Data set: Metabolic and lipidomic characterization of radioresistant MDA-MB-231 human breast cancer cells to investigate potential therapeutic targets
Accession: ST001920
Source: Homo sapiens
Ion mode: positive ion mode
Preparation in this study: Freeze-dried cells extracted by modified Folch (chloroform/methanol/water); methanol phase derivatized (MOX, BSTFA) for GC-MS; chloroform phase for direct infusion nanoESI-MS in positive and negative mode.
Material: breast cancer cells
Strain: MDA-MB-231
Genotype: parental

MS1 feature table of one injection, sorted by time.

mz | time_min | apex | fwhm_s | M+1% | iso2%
809.5 | 1.73 | 2.0e4 | 8 | - | -
810.5 | 1.73 | 1.9e4 | 4 | - | -
794.7 | 1.73 | 1.6e4 | 2 | - | -
799.9 | 1.73 | 2.7e4 | 3 | - | -
624.8 | 1.73 | 2.3e4 | 8 | - | -
808.6 | 1.73 | 2.2e4 | 6 | - | -
794.2 | 1.73 | 1.5e4 | 4 | - | -
622.2 | 1.73 | 1.5e4 | 9 | - | -
612.3 | 1.73 | 2.9e4 | 4 | - | -
595.8 | 1.73 | 2.1e4 | 9 | - | -
703.4 | 1.73 | 2.0e4 | 10 | - | -
733.1 | 1.73 | 1.5e4 | 2 | - | -
579.9 | 1.73 | 1.5e4 | 4 | - | -
747.5 | 1.74 | 1.9e4 | 7 | - | -
776.2 | 1.74 | 1.7e4 | 6 | - | -
1156.4 | 1.74 | 1.6e4 | 1 | - | -
677.2 | 1.74 | 1.6e4 | 6 | - | -
1019.4 | 1.74 | 1.6e4 | 3 | - | -
1041.8 | 1.74 | 1.5e4 | 3 | - | -
608.8 | 1.74 | 2.9e4 | 6 | - | -
796.4 | 1.74 | 2.0e4 | 4 | - | -
812.5 | 1.74 | 1.9e4 | 4 | - | -
752.4 | 1.74 | 1.5e4 | 4 | - | -
594.3 | 1.74 | 2.8e4 | 11 | - | -
1010.2 | 1.74 | 2.7e4 | 1 | - | -
782.5 | 1.74 | 2.6e4 | 4 | - | -
822.7 | 1.74 | 1.9e4 | 6 | - | -
1041.1 | 1.74 | 1.7e4 | 3 | - | -
763.6 | 1.74 | 1.7e4 | 2 | - | -
809.6 | 1.74 | 1.6e4 | 7 | - | -
703.6 | 1.74 | 1.5e4 | 3 | - | -
833.0 | 1.74 | 2.2e4 | 13 | - | -
796.5 | 1.74 | 1.9e4 | 11 | - | -
1069.8 | 1.74 | 1.6e4 | 4 | 81 | -
563.0 | 1.74 | 3.1e4 | 2 | - | -
720.6 | 1.74 | 2.3e4 | 1 | - | -
504.7 | 1.74 | 1.9e4 | 2 | - | -
532.4 | 1.74 | 1.9e4 | 3 | - | -
537.2 | 1.74 | 1.6e4 | 3 | - | -
640.7 | 1.74 | 1.6e4 | 6 | - | -
